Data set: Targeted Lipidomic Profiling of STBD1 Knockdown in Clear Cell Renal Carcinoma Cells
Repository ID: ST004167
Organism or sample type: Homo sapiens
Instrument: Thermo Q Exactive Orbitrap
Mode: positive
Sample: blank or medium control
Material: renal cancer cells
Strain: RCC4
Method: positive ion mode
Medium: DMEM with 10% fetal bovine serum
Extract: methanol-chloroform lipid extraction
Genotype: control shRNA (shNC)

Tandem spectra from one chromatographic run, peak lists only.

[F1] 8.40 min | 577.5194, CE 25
577.5159(100)
265.2524(11)
247.2431(3)
239.2361(12)
237.2202(3)
163.1480(3)
151.1469(2)
149.1326(5)
137.1325(5)
135.1165(9)
125.1323(3)
123.1169(15)
121.1013(8)
111.1170(7)
109.1016(22)
99.1174(2)
97.1017(18)
95.0862(41)
93.0701(2)
85.1019(15)
83.0863(25)
81.0706(29)

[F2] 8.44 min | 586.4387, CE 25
586.4393(20)
530.3764(55)
474.3138(100)
418.2511(17)

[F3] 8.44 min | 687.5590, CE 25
102.1283(100)

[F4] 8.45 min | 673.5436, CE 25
88.1127(100)

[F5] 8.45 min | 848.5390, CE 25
844.1337(4)
791.3398(3)
780.5513(100)
744.0238(3)
721.4778(53)
597.4853(76)
594.4396(4)
575.5040(24)
566.2153(10)
439.2277(4)
391.3497(3)
365.3399(3)
184.0744(4)
146.9819(81)
141.0853(3)
86.0971(28)

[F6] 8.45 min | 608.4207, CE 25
608.4205(100)
552.3320(7)
496.2693(20)
495.2662(6)
462.7945(2)
454.4084(2)
440.2071(3)
439.2050(3)
249.8571(1)
184.0926(2)
123.8744(1)

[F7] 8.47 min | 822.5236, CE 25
754.6757(4)
754.5365(100)
695.4621(50)
571.4703(71)
571.3831(4)
549.4885(21)
439.2195(3)
184.0740(5)
146.9819(76)
95.0862(5)
86.0972(29)

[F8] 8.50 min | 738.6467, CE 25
184.0735(100)
86.0971(4)

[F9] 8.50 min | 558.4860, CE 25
558.4862(100)
139.6246(1)
97.4799(1)

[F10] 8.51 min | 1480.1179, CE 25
780.5511(100)
722.5526(6)
721.4773(48)
597.4859(57)
575.5040(15)
184.0734(8)
146.9819(59)
86.0971(21)

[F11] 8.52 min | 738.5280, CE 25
738.5286(17)
184.0735(100)
86.0971(4)

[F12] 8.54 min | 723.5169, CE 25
180.8853(100)

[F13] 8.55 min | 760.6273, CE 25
701.5557(8)
577.5639(9)
186.0780(10)
185.0771(25)
184.0735(100)
86.0971(7)

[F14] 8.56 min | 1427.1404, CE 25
1212.6578(3)
727.5715(88)
727.4482(5)
668.4999(100)
544.5073(55)
522.5262(3)
230.1960(5)
184.0752(5)
146.9819(24)
134.0202(3)
86.0970(22)

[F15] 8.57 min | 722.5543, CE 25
722.5545(100)
364.2607(1)
359.2574(2)
184.0734(1)

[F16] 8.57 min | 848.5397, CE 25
780.5515(100)
721.4783(48)
669.5005(3)
597.4847(64)
575.5030(19)
146.9820(71)
86.0972(27)

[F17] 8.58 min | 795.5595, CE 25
727.5723(92)
727.4478(6)
704.0751(4)
668.4995(100)
588.9114(3)
544.5067(72)
544.4234(5)
522.5296(4)
360.9157(4)
184.0740(12)
177.0588(4)
146.9821(25)
86.0972(27)
86.0691(3)

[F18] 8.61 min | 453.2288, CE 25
408.6263(6)
184.6200(5)
137.8009(5)
110.9010(6)
102.1282(100)
97.4819(31)
93.8146(5)

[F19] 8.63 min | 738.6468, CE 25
184.0735(100)
86.0972(4)

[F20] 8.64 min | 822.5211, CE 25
822.5308(34)
763.4644(30)
754.5351(97)
747.9473(9)
695.4645(64)
580.3492(12)
580.2739(18)
571.4697(75)
549.4850(32)
184.0734(58)
162.9561(57)
146.9818(100)
86.0971(66)
78.1134(9)

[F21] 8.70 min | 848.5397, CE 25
780.5515(100)
721.4793(60)
597.4866(67)
597.3947(4)
575.5057(19)
230.1915(3)
184.0735(5)
146.9820(67)
86.0972(30)

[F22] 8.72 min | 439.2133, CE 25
277.9418(9)
119.0866(8)
102.1283(100)
88.1126(43)

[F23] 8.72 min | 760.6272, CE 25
701.5561(6)
577.5645(8)
186.0780(9)
185.0772(23)
184.0736(100)
86.0972(7)

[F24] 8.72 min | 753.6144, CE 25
753.6142(9)
184.0736(100)
86.0971(5)

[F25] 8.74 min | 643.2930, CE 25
643.2930(100)
389.1628(1)
238.9685(1)
79.0452(1)

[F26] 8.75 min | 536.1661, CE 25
503.1026(7)
461.4662(5)
415.0358(16)
359.0258(7)
299.0618(100)
288.2409(5)
281.0511(11)
239.0954(7)
223.0639(12)
167.0552(32)
149.0445(10)
104.9651(6)

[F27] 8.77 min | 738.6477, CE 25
597.4843(7)
575.5056(5)
184.0735(100)
164.0086(11)
120.9665(6)
86.0971(4)

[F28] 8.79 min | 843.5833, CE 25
775.5952(100)
716.5219(46)
592.5298(51)
570.5477(18)
184.0735(9)
146.9819(65)
86.0971(22)

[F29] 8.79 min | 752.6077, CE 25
184.0736(100)
86.0971(5)

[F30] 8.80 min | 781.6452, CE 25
722.4808(41)
598.4895(74)
597.4854(9)
576.5074(19)
575.5002(3)
212.1046(100)
184.0735(21)
147.9851(5)
146.9819(98)
95.0862(4)
86.0972(34)

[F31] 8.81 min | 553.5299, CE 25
553.5300(100)
97.4791(1)

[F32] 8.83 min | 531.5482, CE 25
513.5353(6)
289.3233(13)
271.3125(100)
259.3127(10)

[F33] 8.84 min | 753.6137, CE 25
753.6136(3)
184.0735(100)
86.0971(4)

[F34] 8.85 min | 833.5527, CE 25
833.5621(6)
775.5955(100)
775.4584(4)
716.5216(42)
650.5146(7)
592.5302(61)
570.5489(20)
474.3003(3)
184.0735(26)
146.9819(69)
86.0970(25)

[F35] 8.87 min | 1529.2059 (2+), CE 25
1529.2054(25)
777.6017(6)
776.5985(87)
775.5953(100)
767.6281(4)
717.5253(34)
716.5222(42)
593.5332(29)
592.5294(42)
571.5514(8)
570.5475(12)
198.0892(9)
146.9819(55)
86.2888(5)
86.1773(6)
86.0971(28)

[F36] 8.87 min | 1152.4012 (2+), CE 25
1529.2052(5)
1528.2032(3)
777.6020(7)
776.5986(50)
775.5953(100)
774.5883(3)
717.5252(20)
716.5217(48)
593.5336(21)
592.5293(54)
571.5516(6)
570.5474(16)
198.0893(5)
146.9819(70)
86.1774(6)
86.0971(30)

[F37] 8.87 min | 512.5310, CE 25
512.5322(5)
288.3170(15)
270.3063(100)
258.3065(11)

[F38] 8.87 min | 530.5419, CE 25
512.5302(8)
288.3164(10)
270.3063(100)
258.3064(9)

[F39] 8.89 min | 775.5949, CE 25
775.5956(45)
716.5220(42)
592.5296(59)
570.5479(23)
474.2967(3)
146.9819(100)
86.0971(30)

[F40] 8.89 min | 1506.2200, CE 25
1506.2202(3)
753.6135(17)
184.0735(100)
86.0971(5)

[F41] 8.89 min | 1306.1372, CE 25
776.5974(5)
775.5955(100)
716.5222(49)
592.5297(58)
570.5483(19)
146.9819(72)
86.0971(24)

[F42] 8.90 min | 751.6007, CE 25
184.0736(100)
86.0971(4)

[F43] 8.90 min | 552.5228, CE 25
552.5239(100)
138.1337(1)
138.1225(1)

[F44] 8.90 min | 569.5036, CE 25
569.4957(47)
216.0699(10)
174.7604(9)
148.5892(12)
134.4619(11)
119.7736(11)
114.8271(9)
97.4816(100)
86.9181(10)

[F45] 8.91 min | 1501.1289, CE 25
753.6140(12)
185.0769(4)
184.0736(100)
86.0970(3)

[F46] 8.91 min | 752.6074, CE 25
184.0735(100)
86.0971(4)

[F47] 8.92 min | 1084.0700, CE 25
554.5333(3)
553.5299(100)

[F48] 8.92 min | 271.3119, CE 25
271.3126(100)
82.0659(2)

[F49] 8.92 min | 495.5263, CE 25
495.5269(6)
271.3126(100)

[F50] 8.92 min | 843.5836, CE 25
775.5956(100)
716.5222(52)
592.5298(59)
570.5482(22)
474.2977(4)
146.9820(72)
86.0971(25)

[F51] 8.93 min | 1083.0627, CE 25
553.5300(100)
552.5239(84)

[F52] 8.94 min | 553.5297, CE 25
553.7054(1)
553.5300(100)
553.3498(1)

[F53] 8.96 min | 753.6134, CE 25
185.0771(13)
184.0736(100)
86.0971(4)

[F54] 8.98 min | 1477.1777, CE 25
775.5959(100)
774.5791(5)
716.5222(51)
592.5302(57)
570.5471(18)
184.0730(3)
146.9819(68)
86.0971(26)

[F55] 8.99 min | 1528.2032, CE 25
1528.2078(7)
776.6016(6)
775.5955(100)
774.5927(3)
767.6313(3)
716.5225(47)
592.5297(54)
570.5480(17)
198.0894(7)
184.0735(10)
146.9819(59)
86.1776(6)
86.0971(28)

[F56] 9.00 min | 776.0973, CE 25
717.5254(21)
716.5233(16)
593.5333(30)
592.5299(28)
571.5502(11)
570.5471(10)
147.9852(3)
146.9820(100)
86.0971(30)

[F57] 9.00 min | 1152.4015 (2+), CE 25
2046.8625(3)
1805.0483(4)
1529.1957(5)
1528.1742(4)
1512.7546(3)
1136.5719(3)
777.5992(7)
776.5982(57)
775.5957(100)
774.5782(4)
718.5197(4)
717.5261(22)
716.5205(46)
593.5320(17)
592.5296(64)
591.5246(3)
571.5541(6)
570.5471(14)
146.9819(76)
97.4843(11)
86.1772(6)
86.0971(35)

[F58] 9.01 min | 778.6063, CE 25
778.6051(57)
719.5336(50)
718.5242(9)
595.5406(49)
594.5342(17)
593.5347(18)
580.2922(6)
573.5571(26)
572.5506(5)
184.0735(25)
148.9861(29)
147.9855(14)
146.9819(100)
87.1003(13)
87.0948(4)
86.0971(35)

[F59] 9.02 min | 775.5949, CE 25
775.5955(38)
716.5222(35)
592.5296(62)
570.5477(25)
474.2984(3)
146.9820(100)
86.0971(30)

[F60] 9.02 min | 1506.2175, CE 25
753.6129(15)
184.0735(100)
86.0971(7)

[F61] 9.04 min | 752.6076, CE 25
184.0735(100)
86.0971(4)

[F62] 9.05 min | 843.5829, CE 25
775.5953(100)
716.5222(47)
592.5295(52)
570.5480(19)
146.9819(69)
86.0971(20)

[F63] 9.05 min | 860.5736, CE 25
792.4859(9)
775.5954(100)
716.5226(43)
592.5301(52)
570.5466(19)
560.7634(4)
525.8357(4)
352.2075(4)
184.0735(67)
146.9818(58)
86.0972(26)
